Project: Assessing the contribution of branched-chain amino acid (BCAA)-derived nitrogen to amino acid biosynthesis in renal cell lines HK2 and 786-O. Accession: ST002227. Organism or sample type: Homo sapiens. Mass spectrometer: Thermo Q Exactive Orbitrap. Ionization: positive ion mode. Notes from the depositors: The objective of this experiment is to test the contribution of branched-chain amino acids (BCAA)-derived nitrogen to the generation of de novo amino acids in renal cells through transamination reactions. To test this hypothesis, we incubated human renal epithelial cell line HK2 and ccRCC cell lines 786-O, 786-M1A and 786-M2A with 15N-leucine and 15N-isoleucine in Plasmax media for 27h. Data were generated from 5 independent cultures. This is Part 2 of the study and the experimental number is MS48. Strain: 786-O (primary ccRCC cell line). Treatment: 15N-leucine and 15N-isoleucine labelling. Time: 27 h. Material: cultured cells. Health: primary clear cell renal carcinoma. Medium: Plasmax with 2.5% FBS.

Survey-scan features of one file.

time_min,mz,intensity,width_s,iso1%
4.17,267.154,3.9e5,15,-
4.17,212.035,3.7e5,14,-
4.17,194.048,3.3e5,20,-
4.17,204.142,3.1e5,40,-
4.19,275.066,1.9e6,36,12
4.19,253.084,1.2e6,20,-
4.19,401.158,7.0e5,24,-
4.19,212.025,6.4e5,17,-
4.19,231.080,6.1e5,17,-
4.19,555.200,6.0e5,13,41
4.19,368.134,5.6e5,13,-
4.19,173.128,5.2e5,15,-
4.19,138.122,4.8e5,13,-
4.19,177.069,4.0e5,18,-
4.19,317.126,2.7e5,19,-
4.19,526.172,2.5e5,12,-
4.21,213.057,1.3e6,18,-
4.21,382.163,7.7e5,17,-
4.21,221.113,6.6e5,22,-
4.21,189.087,4.9e5,20,-
4.21,175.107,4.2e5,31,-
4.21,157.083,4.1e5,13,-
4.21,354.284,3.0e5,47,-
4.21,205.073,2.8e5,14,-
4.23,213.098,1.6e6,28,-
4.23,86.060,1.6e6,17,-
4.23,250.128,1.3e6,22,14
4.23,217.173,1.2e6,60,-
4.23,270.111,7.8e5,22,-
4.23,190.118,7.3e5,33,-
4.23,349.172,6.4e5,14,-
4.23,304.186,5.8e5,32,-
4.23,554.203,5.0e5,10,-
4.23,118.081,4.6e5,10,-
4.23,103.061,3.8e5,10,-
4.23,217.202,3.7e5,10,-
4.23,148.060,3.4e5,13,-
4.23,207.159,3.3e5,11,-
4.23,371.229,2.9e5,20,-
4.23,97.039,2.5e5,10,-
4.25,634.159,1.4e6,14,24
4.25,243.100,1.2e6,19,-
4.25,397.272,6.7e5,19,-
4.25,116.070,5.8e5,27,-
4.25,205.119,4.3e5,32,-
4.25,257.116,3.9e5,13,-
4.25,291.118,2.6e5,12,-
4.28,373.126,2.1e6,13,-
4.28,656.141,1.8e6,19,31
4.28,98.984,7.1e5,6,-
4.28,349.127,5.9e5,20,-
4.28,188.139,3.6e5,10,-
4.28,432.163,3.4e5,17,-
4.28,333.132,3.1e5,22,-
4.28,479.128,2.8e5,17,-
4.28,424.362,2.8e5,6,-
4.28,85.027,2.8e5,8,-
4.28,204.108,2.7e5,10,-
4.30,212.066,9.6e5,15,-
4.30,376.136,9.4e5,13,-
4.30,118.081,7.0e5,8,-
4.30,149.117,6.0e5,61,-
4.30,474.174,5.9e5,11,-
4.30,280.138,3.4e5,22,-
4.30,212.075,3.1e5,18,-
4.30,424.149,2.5e5,14,-
4.32,163.073,1.3e6,15,-
4.32,331.116,8.5e5,18,10
4.32,230.088,6.9e5,22,-
4.32,329.137,5.3e5,19,-
4.32,358.163,5.2e5,14,-
4.32,235.128,4.2e5,22,-
4.32,191.102,3.4e5,14,-
4.32,145.049,3.2e5,17,-
4.32,382.020,2.9e5,22,-
4.34,322.117,7.4e5,27,-
4.34,204.113,6.4e5,19,-
4.34,236.036,5.1e5,24,-
4.34,374.123,4.7e5,10,-
4.34,461.064,4.6e5,18,-
4.34,148.109,4.2e5,10,-
4.34,593.070,4.0e5,10,-
4.34,118.120,3.7e5,19,-
4.34,202.191,3.1e5,12,-
4.34,127.111,2.6e5,6,-
4.36,245.196,3.0e6,23,17
4.36,165.087,2.9e6,17,5
4.36,263.123,2.4e6,52,-
4.36,184.063,1.6e6,13,-
4.36,334.221,1.3e6,22,22
4.36,295.149,9.4e5,22,-
4.36,290.170,8.2e5,37,-
4.36,266.123,7.5e5,30,-
4.36,409.076,7.5e5,15,-
4.36,163.107,5.8e5,27,-
4.36,127.086,5.2e5,10,-
4.36,118.050,3.8e5,19,-
4.36,350.024,3.7e5,18,-
4.36,127.033,3.1e5,8,-
4.38,128.069,3.1e6,16,-
4.38,120.102,2.2e6,13,-
4.38,264.191,2.0e6,17,15
4.38,412.191,7.9e5,15,-
4.38,119.083,6.4e5,9,-
4.38,374.249,5.8e5,8,-
4.38,317.206,4.2e5,20,-
4.38,256.165,3.4e5,46,-
4.38,195.087,3.3e5,24,-
4.38,157.108,3.3e5,13,-
4.40,118.071,7.6e5,10,-
4.40,118.098,6.9e5,12,-
4.40,365.203,6.3e5,16,-
4.40,320.181,4.3e5,13,-
4.40,320.149,3.7e5,9,-
4.40,244.151,3.0e5,13,-
4.40,315.157,2.9e5,17,-
4.40,176.139,2.8e5,10,-
4.40,119.092,2.7e5,23,-
4.42,118.089,1.3e6,16,-
4.42,245.149,5.9e5,23,-
4.42,98.984,5.5e5,8,-
4.42,178.107,3.9e5,17,-
4.42,102.055,3.8e5,22,-
4.42,118.095,3.1e5,15,-
4.42,101.059,2.6e5,35,-
4.42,200.021,2.5e5,20,-
4.45,338.159,9.7e5,15,-
4.45,119.083,8.4e5,9,-
4.45,233.149,6.1e5,22,-
4.45,127.086,5.8e5,10,-
4.45,118.102,5.0e5,8,-
4.45,127.066,4.7e5,10,-
4.45,336.288,4.3e5,13,-
4.45,127.112,3.6e5,13,-
4.45,235.165,2.9e5,10,-
4.45,235.080,2.5e5,18,-
4.47,127.068,7.5e5,16,-
4.47,447.107,7.1e5,11,-
4.47,127.058,5.2e5,14,-
4.47,260.160,3.2e5,8,-
4.49,214.074,3.1e6,20,6
4.49,246.130,8.1e5,18,-
4.49,397.124,6.6e5,13,-
4.49,536.164,5.5e5,14,-
4.49,445.127,4.6e5,32,-
4.49,168.099,3.6e5,10,-
4.49,88.097,2.9e5,14,-
4.51,373.246,3.1e6,54,-
4.51,114.091,2.8e6,48,-
4.51,226.074,1.4e6,29,-
4.51,187.068,5.3e5,10,-
4.51,163.053,4.6e5,10,-
4.51,247.128,3.4e5,18,-
4.51,455.070,3.1e5,13,-
4.51,350.101,3.0e5,18,-
4.51,137.045,2.6e5,16,-
4.53,198.025,2.3e6,19,-
4.53,403.046,1.2e6,19,-
4.53,118.073,1.1e6,13,-
4.53,118.098,6.1e5,7,-
4.53,222.097,5.5e5,9,-
4.53,297.116,3.5e5,20,-
4.55,87.093,3.3e6,29,-
4.55,234.076,2.7e6,20,-
4.55,86.096,2.3e6,39,-
4.55,166.107,2.0e6,16,-
4.55,242.149,7.9e5,26,-
4.55,283.137,6.6e5,16,-
4.55,118.092,6.0e5,18,-
4.55,447.143,3.8e5,10,-
4.55,153.138,3.4e5,7,-
4.55,313.149,2.9e5,25,-
4.57,275.134,6.0e5,27,-
4.57,121.069,6.0e5,24,-
4.57,164.084,4.9e5,13,-
4.57,216.066,4.4e5,14,-
4.59,403.216,1.6e6,16,-
4.59,405.214,1.1e6,14,-
4.59,403.036,9.5e5,5,-
4.59,198.160,8.2e5,24,-
4.59,402.911,7.6e5,13,-
4.59,405.048,6.9e5,14,-
4.59,136.097,6.7e5,32,-
4.59,139.013,4.4e5,11,-
4.59,164.114,4.1e5,16,-
4.59,308.144,3.8e5,13,-
4.59,180.159,3.6e5,11,-
4.59,184.180,3.4e5,13,-
4.62,248.149,3.3e6,24,-
4.62,404.144,1.1e6,15,-
4.62,162.112,6.1e5,20,-
4.62,270.180,5.9e5,11,-
4.64,403.053,1.2e6,25,-
4.64,203.102,7.1e5,26,-
4.64,98.984,6.9e5,9,-
4.64,164.084,5.5e5,6,-
4.64,123.055,4.4e5,18,-
4.64,201.123,4.3e5,11,-
4.64,397.162,3.1e5,14,-
4.66,405.091,8.7e5,26,-
4.66,156.174,6.6e5,18,-
4.66,139.018,5.0e5,6,-
4.66,246.094,3.5e5,13,-
4.68,187.107,9.1e5,24,-
4.68,187.077,8.0e5,20,-
4.68,402.916,6.8e5,19,-
4.68,164.098,6.8e5,15,-
4.68,405.075,4.7e5,7,-
4.70,100.782,1.2e6,28,-
4.70,405.034,7.5e5,13,-
4.70,366.185,7.2e5,14,-
4.70,405.187,4.1e5,11,-
4.72,405.083,6.3e5,14,-
4.72,238.152,5.5e5,16,-
4.72,249.152,4.2e5,10,-
4.72,404.909,4.1e5,9,-
4.72,327.122,4.0e5,13,-
4.74,283.149,2.8e6,23,12
4.74,305.131,2.4e6,20,14
4.74,405.099,2.1e6,33,-
4.74,403.166,1.5e6,29,-
4.74,200.176,9.4e5,25,-
4.74,101.281,7.6e5,33,-
4.74,98.984,6.5e5,10,-
4.74,424.191,6.5e5,25,-
4.74,121.039,5.8e5,24,-
4.74,172.205,3.5e5,20,-
4.76,303.115,2.7e6,24,12
4.76,403.211,1.8e6,16,18
4.76,133.031,1.5e6,20,-
4.76,405.041,1.0e6,25,-
4.76,88.075,7.9e5,98,-
4.76,403.347,7.4e5,16,-
4.76,164.112,4.7e5,13,-
4.76,164.068,3.8e5,18,-
4.76,526.429,3.5e5,14,-
4.76,191.164,3.4e5,6,-
4.76,327.227,3.1e5,11,-
4.78,281.133,9.3e5,21,-
4.78,403.070,4.2e5,5,-
4.80,191.139,1.5e6,19,-
4.80,153.138,1.0e6,6,-
4.80,133.072,6.3e5,16,-
4.80,404.903,4.9e5,21,-
4.80,327.099,3.6e5,13,-
4.82,403.221,8.5e5,9,-
4.82,402.907,7.3e5,29,-
4.82,104.053,4.6e5,18,-
4.82,403.079,3.7e5,15,-
4.82,142.122,2.7e5,21,-
4.85,130.105,3.1e6,9,-
4.85,224.112,7.9e5,14,-
4.85,336.288,2.7e5,14,-
4.85,152.054,2.7e5,14,-
4.87,114.091,2.5e6,9,-
4.87,245.110,2.0e6,18,-
4.87,177.123,1.7e6,21,-
4.87,145.133,1.0e6,15,-
4.87,184.071,4.4e5,16,-
4.87,278.170,4.3e5,11,-
4.87,139.013,3.4e5,6,-
4.87,367.154,3.3e5,8,-
4.87,311.180,2.8e5,14,-
4.87,537.166,2.6e5,9,-
4.89,248.160,4.1e5,16,-
4.89,222.169,3.6e5,13,-
4.89,175.144,2.6e5,13,-
4.89,234.133,2.6e5,10,-
4.89,570.455,2.5e5,21,-
4.91,210.123,3.4e6,20,11
4.91,224.126,3.8e5,20,-
4.91,140.010,3.2e5,9,-
4.91,350.326,2.7e5,15,-
4.91,452.394,2.4e5,26,-
4.93,112.099,2.9e6,10,-
4.93,98.984,7.1e5,11,-
4.93,297.165,3.2e5,18,-
4.95,218.149,1.1e6,48,-
4.95,294.165,5.1e5,18,-
4.95,332.265,4.4e5,34,-
4.95,213.123,3.4e5,28,-
4.95,188.091,2.9e5,13,-
4.97,138.055,2.5e6,18,8
4.97,106.086,2.8e5,11,-
4.97,244.201,2.7e5,5,-
4.97,99.055,2.6e5,14,-
4.97,215.138,2.4e5,14,-
4.97,87.044,2.4e5,18,-
5.01,233.197,7.9e5,18,-
5.01,180.086,6.0e5,32,-
5.01,100.050,5.4e5,13,-
5.04,216.084,4.6e5,14,-
5.04,167.037,4.5e5,14,-
5.04,160.108,3.1e5,19,-
5.06,159.091,9.2e5,20,-
5.06,222.097,9.0e5,50,-
5.06,129.115,6.6e5,6,-
5.06,188.139,3.1e5,9,-
5.06,380.336,3.0e5,11,-
5.08,129.097,1.2e6,11,-
5.08,158.081,1.0e6,24,-
5.08,98.984,5.7e5,11,-
5.08,129.094,5.3e5,11,-
5.08,249.060,4.3e5,20,-
5.08,320.181,3.3e5,29,-
5.08,130.108,3.3e5,14,-
5.08,610.182,2.5e5,21,-
5.10,153.138,1.0e6,5,-
5.10,129.141,5.3e5,10,-
5.10,227.079,3.4e5,15,-
5.10,144.080,2.8e5,16,-
5.12,189.123,2.3e6,40,10
5.12,124.087,2.1e6,96,-
5.12,185.128,1.9e6,23,11
5.12,146.060,5.1e5,23,-
5.12,300.191,3.6e5,15,-
5.12,118.065,3.4e5,18,-
5.12,132.080,3.4e5,18,-
5.12,320.206,2.7e5,20,-
5.12,235.080,2.5e5,18,-
5.12,250.050,2.4e5,23,-
5.14,129.097,1.9e6,9,-
5.14,154.133,7.5e5,15,-
5.14,252.996,5.3e5,124,-
5.14,252.107,3.2e5,38,-
5.14,261.144,2.4e5,16,-
5.16,174.196,8.9e5,18,17
5.16,133.099,8.2e5,5,-
5.16,276.134,6.1e5,15,-
5.16,244.078,5.3e5,39,-
5.18,83.060,2.5e6,8,-
5.18,129.117,1.4e6,8,-
5.18,129.089,1.0e6,9,-
5.18,292.186,4.3e5,21,-
5.18,193.090,4.2e5,28,-
5.18,419.125,3.9e5,21,-
5.18,138.076,3.6e5,39,-
5.18,200.102,3.3e5,14,-
5.18,332.998,3.0e5,15,-
5.18,302.206,2.6e5,15,-
5.18,313.175,2.5e5,10,-
5.18,130.065,2.5e5,16,-
5.20,139.072,3.0e6,27,6
5.20,129.114,7.8e5,6,-
5.20,254.153,6.4e5,15,-
5.20,145.985,4.6e5,52,-
5.20,216.066,4.3e5,20,22
5.20,322.212,2.6e5,18,-
5.20,174.160,2.5e5,11,-
5.20,216.950,2.4e5,13,-
5.22,130.099,2.6e6,11,-
5.22,236.149,8.5e5,30,-
5.22,127.050,5.1e5,35,-
5.22,387.117,3.7e5,33,-
5.22,332.005,3.3e5,18,-
5.24,394.352,3.8e5,43,-
5.24,112.096,3.1e5,13,-
5.27,98.984,6.0e5,9,-
5.27,246.181,5.4e5,37,-
5.27,249.144,2.7e5,30,-
5.27,304.186,2.6e5,9,-
5.29,385.120,5.6e5,32,-
5.29,129.112,5.4e5,20,-
5.29,240.142,4.5e5,59,-
5.29,266.074,3.7e5,11,-
5.31,129.106,2.4e6,18,-
5.31,242.113,4.1e5,53,-
5.33,116.107,5.1e5,16,-
5.33,204.097,4.9e5,42,19
5.33,244.092,4.4e5,15,-
5.33,294.201,4.3e5,23,-
5.33,211.111,3.2e5,20,-
5.33,234.917,2.5e5,13,-
5.35,83.060,2.6e6,16,-
5.35,111.066,1.3e6,105,-
5.35,102.091,9.7e5,24,-
5.35,228.134,8.0e5,29,-
5.35,284.133,7.5e5,48,-
5.35,146.165,7.0e5,91,-
5.35,204.086,5.0e5,35,-
5.35,258.193,2.7e5,23,-
5.35,103.955,2.7e5,24,-
5.37,113.034,3.5e5,21,-
5.37,141.138,2.9e5,19,-
5.37,313.196,2.7e5,21,-
5.41,129.143,6.9e5,8,-
5.41,217.154,6.4e5,23,-
5.41,111.091,5.0e5,20,-
5.43,129.097,2.8e6,23,-
5.43,170.128,1.2e6,25,7
5.43,102.091,8.2e5,39,-
5.43,129.092,5.1e5,9,-
5.43,316.270,4.1e5,19,-
5.43,256.165,3.4e5,32,-
5.43,266.134,2.7e5,14,-
5.46,205.118,1.1e6,74,-
5.46,476.225,4.5e5,23,-
5.46,194.117,4.1e5,9,-
5.48,272.196,1.2e6,53,-
5.48,114.066,3.2e5,19,-
